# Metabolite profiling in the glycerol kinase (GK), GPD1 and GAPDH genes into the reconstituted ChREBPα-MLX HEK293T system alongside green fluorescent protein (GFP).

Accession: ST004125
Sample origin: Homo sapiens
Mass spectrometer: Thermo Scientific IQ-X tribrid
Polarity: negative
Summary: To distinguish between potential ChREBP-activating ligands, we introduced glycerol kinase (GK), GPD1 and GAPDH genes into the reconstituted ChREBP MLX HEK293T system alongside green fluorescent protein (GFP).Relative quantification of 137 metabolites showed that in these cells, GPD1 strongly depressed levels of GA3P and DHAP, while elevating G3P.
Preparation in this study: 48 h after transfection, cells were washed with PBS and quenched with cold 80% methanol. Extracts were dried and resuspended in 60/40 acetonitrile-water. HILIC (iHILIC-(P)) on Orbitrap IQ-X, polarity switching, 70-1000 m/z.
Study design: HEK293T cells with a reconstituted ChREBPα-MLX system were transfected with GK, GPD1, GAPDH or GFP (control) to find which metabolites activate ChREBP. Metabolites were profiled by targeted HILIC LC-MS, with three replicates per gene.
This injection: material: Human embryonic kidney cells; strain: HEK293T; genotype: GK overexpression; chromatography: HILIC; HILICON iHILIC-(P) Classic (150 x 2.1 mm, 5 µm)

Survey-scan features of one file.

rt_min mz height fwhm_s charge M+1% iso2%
9.46 90.971 9.7e4 11 - - -
9.46 293.486 9.1e4 9 2 29 -
9.46 308.491 8.2e4 6 2 21 -
9.46 524.961 8.1e4 6 - - -
9.46 625.934 7.9e4 12 1 24 20
9.46 138.971 7.9e4 12 - - -
9.46 792.440 6.8e4 6 2 82 -
9.46 74.994 6.5e4 11 - - -
9.46 282.462 6.3e4 6 2 23 -
9.46 563.934 4.8e4 9 1 22 36
9.46 789.445 4.0e4 6 1 37 -
9.46 567.937 3.8e4 7 1 46 34
9.46 126.496 3.7e4 9 - - -
9.46 561.945 3.3e4 7 - - -
9.46 276.981 3.2e4 7 - - -
9.46 89.021 3.0e4 34 - - -
9.46 158.925 2.8e4 7 - - -
9.46 292.967 2.7e4 6 - - -
9.46 126.499 2.7e4 9 - - -
9.46 565.959 2.6e4 9 - - -
9.46 278.871 2.6e4 9 - - -
9.46 617.989 2.6e4 9 - - -
9.46 800.431 2.5e4 8 2 56 -
9.46 538.944 2.4e4 6 2 74 -
9.46 546.934 2.3e4 9 2 50 -
9.46 252.992 2.2e4 6 - - -
9.46 525.463 2.2e4 6 - - -
9.46 212.075 2.2e4 70 - - -
9.46 312.464 2.1e4 9 - - -
9.46 549.939 2.0e4 11 - - -
9.46 73.029 1.9e4 12 - - -
9.46 260.862 1.9e4 8 - - -
9.46 116.900 1.7e4 46 - - -
9.46 789.946 1.7e4 7 2 86 -
9.46 586.941 1.7e4 7 - - -
9.46 574.960 1.6e4 7 - - -
9.46 311.469 1.6e4 9 - - -
9.46 131.989 1.6e4 9 - - -
9.46 178.051 1.6e4 370 - - -
9.46 271.965 1.4e4 6 - - -
9.46 830.444 1.4e4 6 - - -
9.46 370.934 1.4e4 8 - - -
9.46 476.990 1.4e4 7 - - -
9.46 99.989 1.4e4 11 - - -
9.46 583.915 1.4e4 6 - - -
9.49 98.967 1.3e5 51 - - -
9.49 393.072 1.2e5 7 1 14 -
9.49 130.051 4.4e4 74 - - -
9.49 346.055 4.2e4 15 - - -
9.49 565.912 3.1e4 12 1 26 25
9.49 576.946 3.0e4 9 2 42 -
9.49 91.029 2.9e4 57 - - -
9.49 190.036 2.6e4 6 - - -
9.49 84.009 2.4e4 12 - - -
9.49 119.054 1.9e4 65 - - -
9.49 294.485 1.5e4 7 - - -
9.49 118.992 1.3e4 82 - - -
9.49 145.051 1.2e4 34 - - -
9.51 130.087 1.5e5 367 - - -
9.51 116.072 1.3e5 365 - - -
9.51 146.046 1.3e5 10 - - -
9.51 142.051 7.0e4 372 - - -
9.51 96.009 6.8e4 36 - - -
9.51 80.965 6.7e4 17 - - -
9.51 126.031 4.4e4 114 - - -
9.51 127.051 4.0e4 371 - - -
9.51 111.020 3.9e4 71 - - -
9.51 88.004 3.0e4 42 - - -
9.51 609.087 2.8e4 10 - - -
9.51 415.520 2.1e4 7 - - -
9.51 96.977 1.6e4 12 - - -
9.51 75.771 1.5e4 7 - - -
9.51 631.056 1.3e4 7 - - -
9.54 302.010 2.3e4 8 - - -
9.54 832.048 2.0e4 6 - - -
9.54 97.041 1.6e4 35 - - -
9.54 713.950 1.5e4 6 - - -
9.54 108.038 1.5e4 6 - - -
9.54 262.963 1.4e4 15 - - -
9.54 130.534 1.3e4 6 - - -
9.56 370.978 2.1e5 6 - - -
9.56 151.038 1.2e5 8 2 14 -
9.56 130.033 1.1e5 8 - - -
9.56 89.027 7.2e4 14 - - -
9.56 569.238 4.5e4 6 - - -
9.56 226.942 4.3e4 6 - - -
9.56 125.024 4.2e4 9 - - -
9.56 288.959 3.7e4 6 - - -
9.56 105.019 2.6e4 15 - - -
9.56 210.972 2.5e4 6 - - -
9.56 166.975 2.0e4 8 - - -
9.56 96.972 1.8e4 8 - - -
9.56 341.039 1.3e4 6 - - -
9.56 473.081 1.3e4 6 - - -
9.59 289.995 3.8e4 8 - - -
9.59 284.911 3.6e4 6 - - -
9.59 187.025 2.6e4 6 - - -
9.59 338.066 2.5e4 8 - - -
9.59 218.013 2.1e4 8 - - -
9.59 244.997 1.9e4 8 - - -
9.59 194.906 1.4e4 6 - - -
9.59 222.941 1.3e4 6 - - -
9.61 154.965 1.8e5 8 - - -
9.61 742.067 1.1e5 8 1 26 7
9.61 309.506 2.8e4 6 - - -
9.61 123.902 1.8e4 197 - - -
9.61 620.020 1.4e4 8 - - -
9.61 356.989 1.2e4 6 - - -
9.61 332.021 1.2e4 8 - - -
9.64 96.956 3.9e4 6 - - -
9.64 852.107 1.3e4 8 - - -
9.64 403.555 1.3e4 6 - - -
9.64 103.999 1.3e4 19 - - -
9.67 79.957 1.9e5 9 - - -
9.67 174.937 6.9e4 11 - - -
9.67 195.927 6.7e4 8 - - -
9.67 97.959 6.1e4 9 - - -
9.67 176.917 4.7e4 8 - - -
9.67 134.916 4.6e4 9 - - -
9.67 643.116 4.3e4 8 1 27 14
9.67 289.068 4.0e4 8 1 12 -
9.67 118.942 2.8e4 9 - - -
9.67 321.055 2.3e4 8 2 25 -
9.67 603.955 2.0e4 8 - - -
9.69 402.010 2.1e5 9 1 9 -
9.69 387.035 7.9e4 9 1 13 -
9.69 232.883 6.1e4 9 - - -
9.69 271.057 5.0e4 8 1 11 -
9.69 499.978 4.0e4 6 - - -
9.69 216.909 3.8e4 9 - - -
9.69 194.917 2.9e4 8 - - -
9.69 686.041 2.5e4 8 - - -
9.72 293.534 3.4e4 9 - - -
9.72 134.895 2.6e4 14 - - -
9.72 243.018 1.7e4 8 - - -
9.72 196.885 1.6e4 9 - - -
9.77 275.088 1.4e5 6 1 11 -
9.80 129.024 3.7e4 9 - - -
9.80 243.062 3.6e4 11 - - -
9.82 173.020 1.4e4 8 - - -
9.85 132.030 2.4e4 9 - - -
9.85 123.025 1.7e4 8 - - -
9.85 130.033 1.5e4 9 - - -
9.87 166.975 9.6e4 8 1 3 -
9.87 649.100 8.0e4 9 1 23 16
9.87 306.067 6.6e4 8 2 30 -
9.87 633.125 3.1e4 9 - - -
9.87 129.014 2.4e4 8 - - -
9.87 353.004 1.9e4 8 - - -
9.87 272.089 1.4e4 8 - - -
9.95 371.538 1.5e5 9 2 23 -
9.95 744.083 1.3e5 8 1 25 8
9.98 191.011 1.0e5 14 - - -
9.98 191.032 6.2e4 11 - - -
9.98 293.997 5.7e4 16 - - -
9.98 111.004 4.5e4 6 - - -
9.98 191.004 3.7e4 9 - - -
9.98 89.021 2.5e4 9 - - -
9.98 111.015 2.2e4 8 - - -
9.98 84.009 1.9e4 6 - - -
9.98 191.001 1.8e4 12 - - -
9.98 116.900 1.8e4 44 - - -
9.98 191.041 1.6e4 6 - - -
9.98 136.943 1.2e4 45 - - -
9.98 237.984 1.2e4 8 - - -
10.00 294.993 2.1e5 22 1 8 4
10.00 230.999 9.3e4 9 1 11 15
10.00 217.016 8.3e4 9 1 5 -
10.00 405.016 7.6e4 6 1 23 -
10.00 168.999 5.0e4 8 1 10 -
10.00 228.975 4.5e4 9 - - -
10.00 95.006 4.4e4 9 - - -
10.00 114.996 4.4e4 8 - - -
10.00 126.989 3.7e4 8 - - -
10.00 465.982 3.6e4 8 - - -
10.00 372.970 3.2e4 12 1 14 -
10.00 90.971 3.1e4 8 - - -
10.00 154.998 2.8e4 9 - - -
10.00 421.002 2.5e4 8 - - -
10.00 216.020 2.0e4 9 - - -
10.00 391.032 1.8e4 6 - - -
10.00 255.995 1.7e4 8 - - -
10.00 597.042 1.7e4 6 - - -
10.00 167.991 1.6e4 8 - - -
10.00 336.016 1.5e4 9 - - -
10.00 273.010 1.5e4 9 - - -
10.00 191.720 1.3e4 11 - - -
10.00 130.998 1.3e4 8 - - -
10.00 425.002 1.3e4 6 - - -
10.00 190.322 1.3e4 11 - - -
10.00 405.029 1.2e4 8 - - -
10.03 137.005 1.8e4 8 - - -
10.05 275.017 1.3e5 8 1 6 -
10.08 535.084 1.3e5 8 2 37 -
10.08 273.001 2.7e4 8 - - -
10.08 356.387 2.3e4 9 3 38 -
10.11 89.020 1.3e4 8 - - -
10.13 290.968 5.8e4 8 - - -
10.13 144.980 1.4e4 6 - - -
10.16 402.995 2.1e5 9 1 11 3
